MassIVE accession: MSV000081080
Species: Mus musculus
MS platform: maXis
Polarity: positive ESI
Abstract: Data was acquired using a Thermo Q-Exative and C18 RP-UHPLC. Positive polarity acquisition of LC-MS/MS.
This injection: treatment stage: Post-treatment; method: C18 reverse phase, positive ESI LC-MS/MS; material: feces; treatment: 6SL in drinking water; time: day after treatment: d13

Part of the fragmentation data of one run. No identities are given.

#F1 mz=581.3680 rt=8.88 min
Major:
581.3666
Moderate:
115.0735 256.0522 299.1298 389.2414 469.2749 505.3210 537.3218 579.3434
Minor:
161.0747

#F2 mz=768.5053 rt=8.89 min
Major:
103.0357 375.1929 433.2308 549.3112 665.3921 723.4310 765.4950 766.0076 766.4980 766.8146

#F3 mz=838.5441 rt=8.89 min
Major:
838.5458
Moderate:
117.0896
Minor:
99.0790 115.0739 157.1220 291.2107 331.2005 447.2859 525.8331 835.5135

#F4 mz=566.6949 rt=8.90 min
Major:
566.6927
Moderate:
131.0672 144.0728 255.1485 313.1951 331.2054 374.2206 374.7237 377.2004 421.2309

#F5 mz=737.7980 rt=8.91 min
Major:
735.4678 737.7962
Moderate:
144.0719 699.4594 699.9637 700.4658 700.9634 735.9723
Minor:
157.1212 679.0933

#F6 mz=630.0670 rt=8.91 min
Major:
630.0635
Moderate:
103.0365 331.0969 343.0960 371.2366 418.2305 627.3770 627.7083 628.0421 628.3802

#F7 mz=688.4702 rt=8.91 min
Major:
117.0895 157.1177 175.1304 313.1906 331.2054 389.2440 447.2849 505.3246 563.3650 679.4528

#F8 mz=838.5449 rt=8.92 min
Major:
838.5447
Minor:
103.0356 117.0882 186.1205 233.1681 378.2133 449.2658 563.3589 834.5164 836.9371

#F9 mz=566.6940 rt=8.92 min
Major:
566.6931
Moderate:
117.0864 178.1171 226.9476 240.9092 299.1576 317.1519 331.2032 366.2307 519.3162

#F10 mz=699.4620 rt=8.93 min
Major:
699.4629
Minor:
117.0871 175.1300 177.1106 305.1460 331.2066 389.2365 505.3215 679.0886 679.4406

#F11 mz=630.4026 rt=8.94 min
Major:
630.4001
Moderate:
117.0902 331.0938 389.2423 447.2847 627.3733 627.7129 628.3792
Minor:
349.1715 407.1775

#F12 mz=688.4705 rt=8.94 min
Major:
117.0882 313.1907 331.2029 389.2445 445.2676 447.2825 505.3254 563.3645 621.4047 679.4461

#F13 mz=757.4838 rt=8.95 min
Major:
757.4845
Minor:
117.0873 331.1674 389.2069 389.2414 708.4507 708.7922 728.4810 728.9875 729.4854

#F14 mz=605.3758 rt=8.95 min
Major:
605.3750
Moderate:
117.0882 147.0633 447.2831 551.3268 586.3671
Minor:
389.2469 439.2682 446.2796 586.0249

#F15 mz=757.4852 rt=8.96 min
Major:
757.4857
Minor:
117.0888 389.2072 389.2434 505.2947 697.7927 708.4481 728.4791 728.9875 755.4376

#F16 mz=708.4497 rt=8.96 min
Major:
708.4476
Moderate:
117.0886 133.0809 670.4467 670.9415 706.4540
Minor:
89.0636 462.2693 649.0874 671.9499

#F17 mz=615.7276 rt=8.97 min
Major:
329.2368 330.2393 615.7247
Moderate:
103.0716 117.0883 177.1130 389.2465 393.1950 505.3201 509.2835

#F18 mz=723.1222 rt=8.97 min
Major:
721.4758 723.1231
Moderate:
115.0773 117.0886 133.0819 177.1093 393.2002 593.3627 663.7535 720.9641

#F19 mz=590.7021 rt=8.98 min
Major:
590.6971
Moderate:
117.0884 175.1274 186.1221 333.1462 371.2273 374.2243 389.2401 492.3093 587.3903

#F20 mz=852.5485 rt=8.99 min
Major:
852.5464
Minor:
117.0891 157.1184 175.1294 186.1200 463.2507 621.4059 679.4594 695.4153 850.5453

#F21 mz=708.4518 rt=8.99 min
Major:
708.4503
Moderate:
117.0921 133.0838 233.1794 648.7513 649.4141 653.4189 706.4532
Minor:
363.1906 520.3199

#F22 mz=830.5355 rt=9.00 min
Major:
830.5342
Minor:
99.0808 108.0837 115.0738 117.0894 175.1279 186.1216 447.2876 593.3353 621.4183

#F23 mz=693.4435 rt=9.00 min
Major:
693.4410
Moderate:
115.0719 634.0789 634.4144 638.7422
Minor:
117.0918 440.2651 447.2877 505.3334 637.4044

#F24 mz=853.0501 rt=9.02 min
Major:
853.0505
Minor:
103.0380 117.0897 157.1182 175.1320 389.2425 505.3279 695.4125 823.5490 851.5399

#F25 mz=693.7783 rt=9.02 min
Major:
693.7764
Minor:
115.0737 175.1317 468.2726 505.3280 506.3333 563.3721 634.0819 634.4172 691.0867

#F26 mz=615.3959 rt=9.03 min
Major:
615.3929
Moderate:
117.0872 157.1196 329.2401 389.2451 424.2568 431.2576
Minor:
175.1333 337.2290 608.3592

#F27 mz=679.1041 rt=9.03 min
Major:
679.1028
Moderate:
133.0840 563.3630 619.4012
Minor:
89.0590 99.0786 117.0880 405.2433 676.0742 676.4252

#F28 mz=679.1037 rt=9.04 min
Major:
679.1021
Moderate:
117.0896
Minor:
115.0720 133.0846 367.2100 432.2648 447.2818 639.4037 649.4233 676.0724

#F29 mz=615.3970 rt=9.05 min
Major:
615.3956
Moderate:
329.2383 349.1758 364.2143 387.2353 389.2426 393.2240 424.2512 447.2921 505.3218

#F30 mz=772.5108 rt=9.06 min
Major:
772.5100
Moderate:
712.1284 712.4524
Minor:
178.1107 188.1004 404.2324 407.2293 419.2461 735.4579 769.4799

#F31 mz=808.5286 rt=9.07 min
Major:
808.5289
Minor:
117.0899 175.1311 186.1233 433.2389 549.3167 563.3691 666.4107 779.5286 781.4955

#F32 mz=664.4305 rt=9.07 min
Major:
664.4297
Moderate:
117.0895 661.7387
Minor:
115.0718 157.1195 175.1306 331.2059 371.2368 407.2213 447.2911

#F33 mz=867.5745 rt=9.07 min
Major:
867.5754
Minor:
157.1009 175.1342 389.2495 433.2758 505.3262 784.5100 841.5353 864.5463 865.5396

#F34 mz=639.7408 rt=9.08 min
Major:
639.7383
Moderate:
117.0908 175.1321 389.2452 432.2600 447.2809 449.2631 620.4064
Minor:
461.7890 483.7863

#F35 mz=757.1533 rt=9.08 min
Major:
757.1533
Moderate:
177.1112
Minor:
417.2426 447.2818 462.2986 710.1013 739.4820 741.4494 754.4593 755.4534

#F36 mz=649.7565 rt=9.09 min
Major:
649.7526
Moderate:
117.0893 389.2484 646.7308 647.0642
Minor:
177.1096 375.2343 429.2856 447.2912 563.3710

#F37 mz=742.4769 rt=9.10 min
Major:
742.4758
Minor:
117.0893 133.0849 175.1292 195.1075 255.1597 389.2488 447.2794 639.3862 739.7874

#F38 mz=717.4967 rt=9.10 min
Major:
115.0730 117.0894 175.1328 389.2471 447.2896 505.3333 563.3688 621.4094 679.4491
Moderate:
506.3347

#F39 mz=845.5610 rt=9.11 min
Major:
845.5606
Minor:
117.0897 133.0849 177.1148 233.1727 313.1922 447.2863 681.4297 841.5723 841.9117

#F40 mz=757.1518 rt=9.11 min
Major:
757.1513
Moderate:
133.0845 144.0741 713.1308
Minor:
117.0868 166.0919 447.2639 685.4197 710.1076 728.4948

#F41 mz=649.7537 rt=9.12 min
Major:
649.7522
Moderate:
117.0890
Minor:
133.0841 144.0787 389.2459 393.2063 447.2906 549.3649 611.3547 647.0565

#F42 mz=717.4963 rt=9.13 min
Major:
115.0733 117.0895 175.1324 331.2061 389.2452 447.2879 505.3270 563.3699 621.4098 679.4485

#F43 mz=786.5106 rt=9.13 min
Major:
786.5117
Minor:
117.0881 389.2445 447.2878 679.4242 742.1404 743.1397 757.5089 758.0056 758.5125

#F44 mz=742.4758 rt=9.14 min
Major:
742.4745
Minor:
108.0836 117.0895 133.0846 157.1194 233.1670 255.1574 615.3599 683.1165 723.4688

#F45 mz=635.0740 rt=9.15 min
Major:
635.0726
Moderate:
117.0882 632.3901
Minor:
389.2415 393.1989 447.2812 506.3169 509.2830 563.3575 632.1442

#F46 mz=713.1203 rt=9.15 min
Major:
713.1199
Minor:
115.0723 117.0883 157.1186 377.2088 393.2045 447.2845 505.3232 710.7650 711.4271

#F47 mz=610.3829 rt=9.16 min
Major:
610.3802
Moderate:
89.0578 115.0717 117.0888 233.1699 387.2287 389.2405 405.2375 447.2893 468.2716

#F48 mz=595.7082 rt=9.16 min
Major:
595.7056
Moderate:
197.1117 347.1659 389.2428 405.1952 576.0306 576.3688
Minor:
117.0891 417.2472 563.3599

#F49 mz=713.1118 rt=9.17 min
Major:
713.1107
Minor:
117.0864 133.0802 363.1831 389.2388 391.2175 404.7257 710.0892 710.7606 711.4049

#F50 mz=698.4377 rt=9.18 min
Major:
698.4358
Minor:
87.0416 117.0871 133.0819 157.1157 375.2125 638.7324 639.0825 695.4097 696.0897

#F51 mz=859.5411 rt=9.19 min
Major:
859.5407
Minor:
99.0753 115.0707 117.0853 215.1396 233.1682 291.2084 389.2416 505.3177 805.5034

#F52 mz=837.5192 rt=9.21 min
Major:
837.5200
Minor:
117.0862 175.1252 177.1107 233.1692 389.2338 447.2738 790.8141 791.1542 835.1769

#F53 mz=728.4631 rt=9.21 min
Major:
728.4646
Moderate:
447.2707 683.4148 683.7565 684.4239 726.7573
Minor:
117.0874 389.2350 563.3527 668.4110

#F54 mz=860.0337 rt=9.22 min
Major:
860.0330
Minor:
419.2032 505.3163 563.3481 593.3296 767.4392 805.4944 805.8221 857.8368 858.5246

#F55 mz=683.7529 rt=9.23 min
Major:
683.7513
Minor:
115.0696 117.0858 313.1825 389.2274 489.2863 577.3355 628.7329 680.7350 681.0549

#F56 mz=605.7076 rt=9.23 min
Major:
605.7058
Minor:
117.0850 133.0805 361.1853 389.2346 419.2504 447.2730 505.3106 595.3340 603.3763

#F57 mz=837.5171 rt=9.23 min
Major:
837.5181
Minor:
175.1255 186.1154 389.2357 433.2266 447.2733 563.3458 790.8130 791.1447 791.4777

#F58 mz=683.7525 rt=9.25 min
Major:
683.7521
Minor:
117.0849 389.2235 447.2708 581.3199 607.3657 629.0721 679.4247 680.7321 681.0611

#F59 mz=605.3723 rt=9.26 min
Major:
605.3703
Minor:
99.0765 117.0840 313.1825 389.2355 403.2253 447.2747 493.2752 505.3091 563.3594

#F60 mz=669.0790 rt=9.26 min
Major:
669.0762
Moderate:
666.3860
Minor:
133.0814 389.2265 405.2269 419.2403 476.2558 666.0485 666.7214 667.0553

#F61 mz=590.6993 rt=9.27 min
Major:
590.6956
Moderate:
117.0849 447.2728 505.3083 563.3465 587.8504 588.0964
Minor:
108.0798 175.1229 588.3508

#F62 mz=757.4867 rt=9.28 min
Major:
757.4871
Minor:
115.0694 117.0856 133.0802 175.1262 389.2341 447.2765 505.3125 563.3531 679.4333

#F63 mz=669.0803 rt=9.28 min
Major:
669.0804
Minor:
117.0857 177.1044 498.2867 505.3054 553.2946 666.0555 666.3932 666.7271 667.3795

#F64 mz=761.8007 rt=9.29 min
Major:
757.9883 758.4884 758.9887 761.7999
Moderate:
757.4813 759.4918 759.9938

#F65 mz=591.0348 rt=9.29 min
Major:
591.0347
Moderate:
331.1975 447.2724
Minor:
117.0863 389.2328 391.2170 409.2520 505.3101 588.3528 588.6981

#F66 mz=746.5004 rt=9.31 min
Major:
115.0711 117.0879 233.1674 313.1883 389.2370 447.2761 505.3203 563.3580 621.3986 679.4382

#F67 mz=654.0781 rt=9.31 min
Major:
654.0765
Minor:
117.0884 388.2246 389.2377 447.2712 451.2356 476.2811 625.3625 651.7299 652.0520

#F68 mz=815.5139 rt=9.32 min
Major:
815.5154
Minor:
117.0874 175.1258 233.1637 389.2012 389.2367 505.3070 761.4727 761.8062 786.5109

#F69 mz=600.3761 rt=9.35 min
Major:
600.3751
Moderate:
389.2414 447.2825 505.3217
Minor:
103.0346 115.0713 117.0872 361.1788 453.7841 581.3796

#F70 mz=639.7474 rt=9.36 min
Major:
639.7454
Minor:
115.0731 117.0881 331.2047 363.1936 367.2168 505.3272 621.4059 637.1689 637.4012

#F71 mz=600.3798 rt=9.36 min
Major:
600.3797
Moderate:
103.0381 117.0860 175.1312 387.2270 447.2852
Minor:
313.1901 361.2143 419.2574 505.3238

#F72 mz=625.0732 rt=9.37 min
Major:
622.0180 625.0699
Moderate:
623.0226
Minor:
175.1321 331.9544 421.2398 505.3228 539.9996 622.3806 623.3640

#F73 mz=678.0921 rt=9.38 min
Major:
678.0918
Moderate:
654.0890 654.4178 654.7570 659.0905
Minor:
103.0374 446.2736 447.2742 653.4076 655.4200

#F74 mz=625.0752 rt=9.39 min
Major:
625.0745
Moderate:
622.0228 623.0245
Minor:
108.0849 117.0890 389.2462 447.2904 540.0032 563.3661 623.3654

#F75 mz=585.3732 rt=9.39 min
Major:
585.3727
Moderate:
375.1897 489.2975 583.4016
Minor:
87.0440 115.0774 117.0891 431.2595 433.2342 505.3298

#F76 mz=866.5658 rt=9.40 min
Major:
866.5665
Moderate:
810.5159 810.8475
Minor:
103.0376 117.0890 186.1198 244.1589 447.2899 796.8541 810.1815

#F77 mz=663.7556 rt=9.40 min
Major:
663.7554
Moderate:
447.2856 527.3174 639.4174 640.0860 644.4225 661.9460
Minor:
117.0885 563.3658 661.1681

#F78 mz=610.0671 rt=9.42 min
Major:
610.0645
Moderate:
447.2877
Minor:
117.0899 175.1341 359.2161 377.2114 389.2484 410.2538 435.2553 505.3211

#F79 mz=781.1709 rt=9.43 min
Major:
781.1719
Minor:
117.0889 175.1302 447.2872 505.3256 621.4126 679.4549 726.8051 732.8036 734.1243

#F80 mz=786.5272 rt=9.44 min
Major:
786.5271
Minor:
117.0884 389.2453 447.2859 505.3275 563.3711 621.4026 766.1602 766.4871 766.8307

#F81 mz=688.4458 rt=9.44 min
Major:
688.4456
Minor:
99.0796 115.0725 117.0886 157.1211 439.2732 505.3188 685.4213 685.7502 686.1012

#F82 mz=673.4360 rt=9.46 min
Major:
673.4357
Minor:
115.0755 117.0882 175.1306 505.3218 651.4160 670.7399 671.0877 671.4184 671.9161

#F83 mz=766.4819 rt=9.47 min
Major:
766.4822
Minor:
108.0817 115.0722 117.0882 175.1293 176.1293 389.2203 506.2852 712.0959 719.4449

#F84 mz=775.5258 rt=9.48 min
Major:
117.0876 175.1276 233.1674 389.2397 447.2791 505.3199 563.3603 621.4019 679.4416 737.4828

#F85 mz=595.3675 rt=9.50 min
Major:
595.3682
Minor:
117.0844 133.0783 313.1810 331.1946 389.2332 445.2648 447.2683 563.3547 579.3361

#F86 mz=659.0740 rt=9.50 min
Major:
659.0724
Minor:
108.0812 115.0695 117.0845 391.2128 419.2396 433.2563 447.2668 491.2947 656.3813

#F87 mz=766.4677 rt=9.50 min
Major:
766.4683
Minor:
87.0395 115.0695 117.0851 157.1141 233.1643 432.2472 706.7692 707.1050 712.0944

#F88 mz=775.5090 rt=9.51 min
Major:
117.0856 157.1121 175.1235 389.2307 447.2703 505.3116 563.3489 621.3903 679.4296 737.4668

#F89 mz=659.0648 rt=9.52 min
Major:
659.0648
Minor:
117.0836 175.1228 373.2201 389.2249 447.2612 505.3075 549.3270 563.3395 639.3756

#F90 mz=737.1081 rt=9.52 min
Major:
737.1070
Minor:
133.0783 175.1219 177.1014 449.2416 454.2545 477.2792 683.0658 734.0903 734.4207

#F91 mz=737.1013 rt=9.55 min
Major:
737.1031
Minor:
87.0414 177.0995 377.1885 410.2255 432.2368 683.3914 690.3857 723.4160 734.0824

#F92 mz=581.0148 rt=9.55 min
Major:
581.0134
Moderate:
389.2225
Minor:
303.1602 331.1866 361.1960 387.2050 390.2333 424.2470 447.2621 579.3094

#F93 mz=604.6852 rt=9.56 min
Major:
604.6852
Moderate:
580.6785 586.0210
Minor:
117.0836 317.1396 389.2193 545.3268 581.0049 586.3549 602.3442

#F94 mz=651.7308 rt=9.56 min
Major:
115.0661 117.0824 363.1762 380.2194 389.2237 425.2306 447.2594 483.2718 629.7075 648.7056

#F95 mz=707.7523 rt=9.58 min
Major:
707.7515
Minor:
115.0652 117.0811 658.7185 659.0568 667.3765 704.7230 705.0574 705.3956 705.7305

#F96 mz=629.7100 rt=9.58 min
Major:
629.7079
Moderate:
627.8616 628.1078
Minor:
117.0815 157.1114 313.1760 380.2184 389.2231 391.1982 563.3339

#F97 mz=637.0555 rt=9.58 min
Major:
177.1008 374.2005 377.1881 389.2227 435.2249 447.2630 461.2560 490.2684 634.3682 634.7032

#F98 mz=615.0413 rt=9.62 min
Major:
615.0367
Minor:
108.0790 115.0668 117.0826 133.0773 389.2247 433.2475 447.2639 463.2595 563.3394

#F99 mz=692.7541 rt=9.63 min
Major:
692.7546
Minor:
115.0684 117.0839 133.0786 175.1243 333.1715 463.2674 593.3508 639.0511 690.4177

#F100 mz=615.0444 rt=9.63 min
Major:
615.0438
Minor:
117.0837 233.1636 331.1904 389.2259 447.2678 463.2577 505.3065 563.3470 613.0964

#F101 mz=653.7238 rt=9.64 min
Major:
653.7241
Moderate:
629.3846 629.7204
Minor:
117.0855 363.1777 389.2282 475.2727 621.3723 630.0527 630.3827

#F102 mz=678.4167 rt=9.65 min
Major:
678.4172
Moderate:
675.6519
Minor:
108.0804 117.0834 133.0772 454.2554 675.3978 675.7317 675.9022 676.1481

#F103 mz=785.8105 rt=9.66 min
Major:
785.8094
Minor:
133.0789 461.2621 707.4240 707.7592 732.0974 739.0814 741.4469 741.7920 742.1191

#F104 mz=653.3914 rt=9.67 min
Major:
653.3900
Moderate:
117.0847 144.0688 389.2295 395.2248 410.2346 447.2700 600.7033 629.3852
Minor:
477.2714

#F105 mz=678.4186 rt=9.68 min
Major:
678.4174
Minor:
117.0846 133.0785 175.1246 425.2419 447.2684 505.3064 621.3857 675.6547 675.8960

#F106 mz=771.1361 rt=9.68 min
Major:
771.1370
Minor:
117.0855 144.0719 157.1142 381.7143 476.2953 637.3803 695.4193 716.7684 768.1110

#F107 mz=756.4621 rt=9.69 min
Major:
756.4625
Minor:
115.0705 117.0855 133.0792 393.1891 461.2627 461.7693 476.2662 697.3968 707.7695

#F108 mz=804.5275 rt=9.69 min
Major:
117.0848 175.1245 389.2307 447.2699 505.3076 563.3467 621.3886 737.4637 756.1303 756.4601

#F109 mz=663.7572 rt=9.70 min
Major:
663.7562
Minor:
115.0714 117.0871 133.0815 175.1267 374.2139 389.2364 447.2800 505.3166 621.3994

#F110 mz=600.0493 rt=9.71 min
Major:
600.0502
Minor:
115.0720 347.1902 389.2379 409.2518 438.2722 447.2793 448.2838 505.3253 506.3255

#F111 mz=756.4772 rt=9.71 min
Major:
756.4778
Minor:
87.0414 115.0719 117.0873 133.0850 177.1039 433.2532 592.3621 708.1143 709.4235

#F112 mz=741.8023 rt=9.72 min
Major:
741.8026
Minor:
117.0891 133.0812 233.1675 395.2316 403.2346 447.2607 505.3038 692.7735 739.4629

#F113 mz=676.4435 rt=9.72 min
Major:
117.0880 447.2788 563.3600 621.3978 672.7507 673.0870 673.4200 673.7543
Moderate:
389.2397 674.0945

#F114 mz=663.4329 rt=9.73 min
Major:
663.4324
Minor:
117.0897 175.1296 380.2407 389.2439 432.7545 447.2846 461.2827 505.3259 621.4088

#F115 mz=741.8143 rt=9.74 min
Major:
741.8142
Minor:
115.0732 133.0840 363.1942 425.2499 439.2612 476.2818 521.3145 693.1111 739.4672

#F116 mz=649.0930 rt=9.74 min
Major:
649.0914
Minor:
108.0841 115.0725 117.0890 233.1696 373.2321 381.2336 389.2412 447.2847 505.3253

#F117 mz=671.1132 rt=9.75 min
Major:
117.0886 313.1938 363.1922 389.2471 425.2560 447.2843 483.2964 512.3187 648.7513 649.0896

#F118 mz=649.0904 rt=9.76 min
Major:
649.0899
Minor:
117.0889 410.2468 447.2857 449.2683 468.2866 505.3259 563.3682 621.4041 637.3960
